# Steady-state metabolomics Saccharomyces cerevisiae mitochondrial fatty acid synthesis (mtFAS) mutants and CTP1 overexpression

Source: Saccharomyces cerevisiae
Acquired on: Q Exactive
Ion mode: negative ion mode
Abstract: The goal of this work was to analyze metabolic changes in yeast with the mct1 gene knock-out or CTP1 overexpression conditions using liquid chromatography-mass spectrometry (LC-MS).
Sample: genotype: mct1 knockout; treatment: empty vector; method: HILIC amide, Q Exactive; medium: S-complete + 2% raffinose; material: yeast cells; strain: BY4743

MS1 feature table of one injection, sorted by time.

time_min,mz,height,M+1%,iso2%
9.84,118.052,6.0e6,-,-
9.84,187.115,3.4e6,11,-
9.87,118.051,1.4e7,-,-
9.87,129.024,5.1e6,-,-
9.89,129.024,5.7e6,8,-
9.89,99.009,3.6e6,-,-
9.93,73.029,1.2e7,-,-
9.93,129.024,6.7e6,-,-
9.94,72.009,4.8e6,-,-
9.96,74.025,6.9e6,-,-
9.97,130.088,6.5e6,-,-
9.97,85.030,5.7e6,7,-
9.98,454.193,5.1e6,-,-
9.98,91.030,5.2e6,-,-
9.98,83.025,4.2e6,-,-
9.98,132.057,3.9e6,-,-
9.99,175.061,1.3e7,9,-
9.99,134.895,9.3e6,-,-
9.99,101.025,6.6e6,5,-
9.99,116.929,5.7e6,-,-
10.00,72.009,1.3e7,-,-
10.00,115.921,4.8e6,-,-
10.00,274.074,4.0e6,11,-
10.02,195.051,8.6e6,-,-
10.02,259.091,7.0e6,-,-
10.02,486.158,6.8e6,19,-
10.02,130.088,6.0e6,-,-
10.02,88.043,4.8e6,-,-
10.02,758.047,4.4e6,42,-
10.04,72.009,1.2e7,-,-
10.04,101.025,4.8e6,-,-
10.04,85.030,4.2e6,-,-
10.04,187.109,9.2e6,-,-
10.05,91.030,7.4e6,-,-
10.05,132.057,6.4e6,-,-
10.05,83.025,4.8e6,-,-
10.05,134.036,4.8e6,-,-
10.05,90.010,4.3e6,-,-
10.05,148.052,4.2e6,-,-
10.05,145.052,4.0e6,-,-
10.05,171.068,4.0e6,-,-
10.05,157.052,3.9e6,-,-
10.05,131.037,3.8e6,-,-
10.05,105.046,3.6e6,-,-
10.05,122.036,3.6e6,-,-
10.07,88.043,3.8e6,-,-
10.10,72.009,1.4e7,-,-
10.10,259.091,9.6e6,11,-
10.10,195.051,8.2e6,-,-
10.10,293.029,7.1e6,8,39
10.10,412.087,7.0e6,14,36
10.10,307.123,4.0e6,15,-
10.10,275.065,3.5e6,-,-
10.12,118.054,1.3e7,-,-
10.12,74.027,4.2e6,-,-
10.12,91.030,6.5e6,-,-
10.12,132.057,4.1e6,-,-
10.12,83.025,4.0e6,-,-
10.12,145.052,3.6e6,-,-
10.16,117.020,1.5e7,4,-
10.16,72.009,1.3e7,-,-
10.16,130.088,6.2e6,-,-
10.16,73.029,4.6e6,-,-
10.20,72.009,1.2e7,-,-
10.21,454.193,2.0e7,20,4
10.21,175.061,1.4e7,7,-
10.21,486.158,1.2e7,19,3
10.21,134.895,1.2e7,-,-
10.21,116.929,9.7e6,-,-
10.21,261.073,6.1e6,9,-
10.21,115.921,4.8e6,-,-
10.21,758.047,4.7e6,35,15
10.21,459.139,4.3e6,21,29
10.21,136.892,3.7e6,-,-
10.24,758.047,4.1e6,41,14
10.27,195.051,5.8e6,-,-
10.28,454.193,1.6e7,-,-
10.28,175.061,1.2e7,-,-
10.28,134.895,1.2e7,-,-
10.28,116.929,9.7e6,-,-
10.28,486.158,5.1e6,-,-
10.28,136.892,4.0e6,-,-
10.28,115.921,3.7e6,-,-
10.32,118.053,4.4e6,-,-
10.35,454.193,1.5e7,20,-
10.35,261.073,6.1e6,-,-
10.35,696.144,5.4e6,25,-
10.37,454.193,1.7e7,-,-
10.37,147.030,1.6e7,6,-
10.37,129.020,1.1e7,7,-
10.37,696.144,6.2e6,-,-
10.37,116.929,5.7e6,-,-
10.37,195.051,4.1e6,-,-
10.37,130.051,3.9e6,-,-
10.37,472.149,3.3e6,18,-
10.37,175.061,9.0e6,-,-
10.37,261.073,8.2e6,9,-
10.38,133.015,1.3e7,-,-
10.38,115.004,4.7e6,-,-
10.40,134.895,7.3e6,-,-
10.40,129.020,5.9e6,-,-
10.44,91.030,1.3e7,-,-
10.44,132.057,1.2e7,7,-
10.44,120.057,9.3e6,5,-
10.44,145.052,8.0e6,7,11
10.44,131.037,7.7e6,-,-
10.44,157.052,7.5e6,9,6
10.44,83.025,7.5e6,-,-
10.44,148.052,7.4e6,7,-
10.44,171.068,7.3e6,11,-
10.44,134.036,7.2e6,8,-
10.44,105.046,6.5e6,7,60
10.44,107.037,6.1e6,4,-
10.44,159.068,5.5e6,9,-
10.44,122.036,5.0e6,-,-
10.44,144.057,5.0e6,10,11
10.44,136.052,4.6e6,7,-
10.44,116.026,4.6e6,-,-
10.44,121.052,4.5e6,-,-
10.44,90.010,4.3e6,-,-
10.44,163.063,3.9e6,8,11
10.44,123.057,3.8e6,-,-
10.44,146.073,3.6e6,-,-
10.44,150.068,3.5e6,-,-
10.44,107.025,3.5e6,-,-
10.44,160.052,3.4e6,-,-
10.44,147.068,3.3e6,-,-
10.44,146.036,3.3e6,-,-
10.44,147.030,1.1e7,-,-
10.44,134.895,4.7e6,-,-
10.47,696.144,7.3e6,27,-
10.47,454.193,7.2e6,-,-
10.47,98.025,6.2e6,-,-
10.47,147.030,1.2e7,-,-
10.47,175.062,9.6e6,-,-
10.47,71.014,6.5e6,-,-
10.47,134.895,6.3e6,-,-
10.50,74.027,4.1e6,-,-
10.51,147.030,5.7e6,-,-
10.51,85.004,5.3e6,-,-
10.51,118.052,7.0e6,-,-
10.52,132.057,8.9e6,-,-
10.52,120.057,6.6e6,-,-
10.52,171.068,5.2e6,-,-
10.52,157.052,5.1e6,-,-
10.52,159.068,3.7e6,-,-
10.55,91.030,1.3e7,6,-
10.55,132.057,1.3e7,8,3
10.55,120.057,9.6e6,-,-
10.55,171.068,7.9e6,9,-
10.55,145.052,7.6e6,7,-
10.55,157.052,7.5e6,-,-
10.55,105.046,7.4e6,5,54
10.55,131.037,7.0e6,6,-
10.55,144.057,5.7e6,8,9
10.55,159.068,5.1e6,11,-
10.55,116.026,4.5e6,-,-
10.55,92.026,3.7e6,-,-
10.56,72.993,3.9e6,-,-
10.57,71.014,1.1e7,-,-
10.57,696.144,9.2e6,25,-
10.57,664.118,4.8e6,36,-
10.57,89.025,4.7e6,-,-
10.57,308.992,1.7e7,-,-
10.58,74.026,1.2e7,-,-
10.60,164.039,1.0e7,-,-
10.60,696.144,1.3e7,26,-
10.60,664.118,7.1e6,28,7
10.60,454.193,4.6e6,23,-
10.62,71.014,1.6e7,3,-
10.62,89.025,6.3e6,-,-
10.62,72.993,4.4e6,-,-
10.62,87.009,3.5e6,-,-
10.63,274.025,1.6e7,-,-
10.63,290.981,1.3e7,-,-
10.63,386.969,1.3e7,-,-
10.65,83.025,4.2e6,-,-
10.65,72.993,3.6e6,-,-
10.66,132.057,1.1e7,-,-
10.66,120.057,7.4e6,6,-
10.66,171.068,7.2e6,14,-
10.66,105.046,6.3e6,-,-
10.66,83.025,6.1e6,5,-
10.66,107.037,4.9e6,-,-
10.66,144.057,4.6e6,-,-
10.66,159.068,4.5e6,9,-
10.66,124.052,4.1e6,-,-
10.66,136.052,3.3e6,-,-
10.66,123.057,3.3e6,7,-
10.67,71.014,1.4e7,-,-
10.67,134.018,1.1e7,17,-
10.67,89.025,5.3e6,-,-
10.67,429.016,5.2e6,13,-
10.67,411.006,4.6e6,-,-
10.68,331.948,4.4e6,11,-
10.68,454.193,5.5e6,-,-
10.70,132.057,1.0e7,8,-
10.70,171.068,6.4e6,-,-
10.70,157.052,5.9e6,9,-
10.70,131.037,5.8e6,-,-
10.70,144.057,4.2e6,-,-
10.70,159.068,4.0e6,-,-
10.72,664.118,1.6e7,26,-
10.72,341.109,1.0e7,-,-
10.72,633.098,7.7e6,-,-
10.72,382.100,5.3e6,-,-
10.72,467.117,3.9e6,-,-
10.72,488.162,3.5e6,20,-
10.74,274.025,1.1e7,-,-
10.74,411.006,4.6e6,18,-
10.76,83.025,5.7e6,-,-
10.77,696.144,2.1e7,26,6
10.77,308.992,1.8e7,-,-
10.77,275.021,1.5e7,-,-
10.77,386.969,1.4e7,-,-
10.77,341.109,1.1e7,-,-
10.77,382.100,9.6e6,-,-
10.77,633.098,6.5e6,-,-
10.77,488.162,6.0e6,22,-
10.77,454.193,5.6e6,19,-
10.77,164.039,4.5e6,-,-
10.77,467.117,4.2e6,-,-
10.77,274.025,4.2e6,-,-
10.77,183.971,4.0e6,-,-
10.79,148.052,4.0e6,8,-
10.80,386.969,2.0e7,-,-
10.80,633.098,1.9e7,26,-
10.80,274.025,7.4e6,-,-
10.80,488.162,7.2e6,-,-
10.80,411.006,6.0e6,-,-
10.80,368.958,4.5e6,-,-
10.80,499.076,3.4e6,-,-
10.83,174.970,3.4e6,-,-
10.84,633.098,2.0e7,25,9
10.84,382.100,1.5e7,16,3
10.84,274.025,8.6e6,-,-
10.84,368.959,7.8e6,-,-
10.84,411.006,7.5e6,-,-
10.84,499.076,5.5e6,-,-
10.84,183.971,5.3e6,-,-
10.84,429.016,3.6e6,-,-
10.85,83.025,4.5e6,-,-
10.85,105.046,3.7e6,-,-
10.85,131.037,3.4e6,-,-
10.87,132.057,6.8e6,-,-
10.87,120.057,5.5e6,-,-
10.87,171.068,4.9e6,-,-
10.87,145.052,4.7e6,-,-
10.87,157.052,4.5e6,-,-
10.87,107.037,4.1e6,-,-
10.87,131.037,3.8e6,-,-
10.89,386.969,1.5e7,-,-
10.89,183.971,9.6e6,-,-
10.89,304.013,7.0e6,-,-
10.89,368.958,6.8e6,-,-
10.89,174.970,5.9e6,-,-
10.89,274.025,5.8e6,-,-
10.89,186.078,5.0e6,-,-
10.89,633.098,4.8e6,-,-
10.89,115.921,4.2e6,-,-
10.89,148.052,3.8e6,-,-
10.90,275.021,1.6e7,-,-
10.90,386.969,1.2e7,-,-
10.90,183.971,9.4e6,-,-
10.90,304.013,8.1e6,-,-
10.90,297.022,5.6e6,-,-
10.90,144.030,4.3e6,-,-
10.90,185.057,3.7e6,-,-
10.90,87.009,3.6e6,-,-
10.90,230.067,3.5e6,-,-
10.91,127.052,1.6e7,-,-
10.91,315.081,9.5e6,-,-
10.91,454.193,5.2e6,-,-
10.91,132.057,1.0e7,-,-
10.91,91.030,8.6e6,-,-
10.91,120.057,7.2e6,-,-
10.91,171.068,7.2e6,-,-
10.91,145.052,7.1e6,-,-
10.91,107.037,6.5e6,-,-
10.91,157.052,6.3e6,-,-
10.91,131.037,5.3e6,-,-
10.91,121.052,5.0e6,-,-
10.91,105.046,5.0e6,-,-
10.91,122.036,4.1e6,-,-
10.91,107.025,3.9e6,-,-
10.91,144.057,3.8e6,-,-
10.91,124.052,3.7e6,-,-
10.91,136.052,3.6e6,-,-
10.91,159.068,3.4e6,-,-
10.91,187.063,3.4e6,-,-
10.91,92.026,3.3e6,-,-
10.92,382.100,2.0e7,-,-
10.92,306.076,9.0e6,-,-
10.92,331.055,3.4e6,14,-
10.93,159.068,3.9e6,-,-
10.94,74.025,6.1e6,-,-
10.96,129.039,2.0e7,-,-
10.96,382.100,2.0e7,16,-
10.96,127.052,1.8e7,-,-
10.96,157.052,5.2e6,12,-
10.96,125.036,3.8e6,-,-
10.96,308.992,1.2e7,-,-
10.96,183.971,8.7e6,-,-
10.96,148.050,6.7e6,-,-
10.96,129.020,5.7e6,-,-
10.96,101.025,5.5e6,-,-
10.96,275.021,5.4e6,-,-
10.96,304.013,4.0e6,-,-
10.96,85.030,4.0e6,-,-
10.96,146.054,3.7e6,15,-
10.96,115.921,3.6e6,-,-
11.00,91.030,9.3e6,-,-
11.00,132.057,8.1e6,-,-
11.00,120.057,6.8e6,-,-
11.00,171.068,6.6e6,-,-
11.00,107.037,6.0e6,-,-
11.00,157.052,5.9e6,-,-
11.00,145.052,5.8e6,-,-
11.00,131.037,5.4e6,-,-
11.00,105.046,4.7e6,-,-
11.00,121.052,4.3e6,-,-
11.00,144.057,3.6e6,-,-
11.00,175.063,3.5e6,-,-
11.00,116.026,3.4e6,-,-
11.00,136.052,3.4e6,-,-
11.01,113.036,4.2e6,-,-
11.01,159.068,3.4e6,-,-
11.01,127.052,1.8e7,6,-
11.01,118.051,4.7e6,-,-
11.01,147.043,3.5e6,-,-
11.02,186.078,6.0e6,12,-
11.02,304.013,5.7e6,-,-
11.02,454.193,4.4e6,-,-
11.02,349.019,3.6e6,-,-
11.04,186.077,8.4e6,-,-
11.04,146.039,4.0e6,-,-
11.04,144.030,5.1e6,-,-
11.04,185.057,4.3e6,-,-
11.04,204.051,3.9e6,-,-
11.05,83.025,5.2e6,-,-
11.05,383.104,8.3e6,-,-
11.05,91.030,7.1e6,-,-
11.05,107.037,4.8e6,-,-
11.05,145.052,4.6e6,-,-
11.05,121.052,3.9e6,-,-
11.05,131.037,3.8e6,-,-
11.06,183.971,5.1e6,-,-
11.06,114.056,4.4e6,-,-
11.06,134.047,4.1e6,-,-
11.07,308.992,7.5e6,-,-
11.07,246.043,6.2e6,-,-
11.07,174.971,5.3e6,-,-
11.07,303.029,3.6e6,-,-
11.08,132.034,1.4e7,-,-
11.08,132.057,5.6e6,13,-
11.08,157.052,4.7e6,-,-
11.08,171.068,4.3e6,-,-
11.08,120.057,3.8e6,-,-
11.08,145.052,4.0e6,-,-
11.08,134.047,4.0e6,-,-
11.09,290.981,1.9e7,-,-
11.09,304.013,7.7e6,-,-
11.09,246.043,4.9e6,-,-
11.09,303.029,4.5e6,-,-
11.09,440.177,4.5e6,-,-
11.09,204.051,4.4e6,-,-
11.09,288.120,3.5e6,-,-
11.10,114.020,1.5e7,-,-
11.10,171.068,4.5e6,-,-
11.10,107.037,3.9e6,-,-
11.11,113.036,1.3e7,-,-
11.11,357.035,5.3e6,-,-
11.11,83.025,3.8e6,-,-
11.12,132.057,5.7e6,-,-
11.14,131.037,3.9e6,-,-
11.14,171.068,3.8e6,-,-
11.14,157.052,3.8e6,-,-
11.14,382.100,1.7e7,-,-
11.14,290.981,7.4e6,9,-
11.14,336.001,5.4e6,-,-
11.14,358.032,5.1e6,-,-
11.14,134.018,4.5e6,-,-
11.14,440.177,4.4e6,-,-
11.14,129.020,4.3e6,-,-
11.14,301.065,3.4e6,-,-
11.16,128.039,2.0e7,-,-
11.16,132.025,4.7e6,-,-
11.16,134.035,4.4e6,-,-
11.17,74.025,1.0e7,-,-
11.17,118.051,3.4e6,-,-
11.18,91.030,6.5e6,-,-
11.18,132.057,5.8e6,-,-
11.18,120.057,4.5e6,-,-
11.18,83.025,4.9e6,-,-
11.18,148.052,4.2e6,-,-
11.18,145.052,4.1e6,-,-
11.18,171.068,4.1e6,-,-
11.18,107.037,3.7e6,-,-
11.18,157.052,3.6e6,-,-
11.18,105.046,3.5e6,-,-
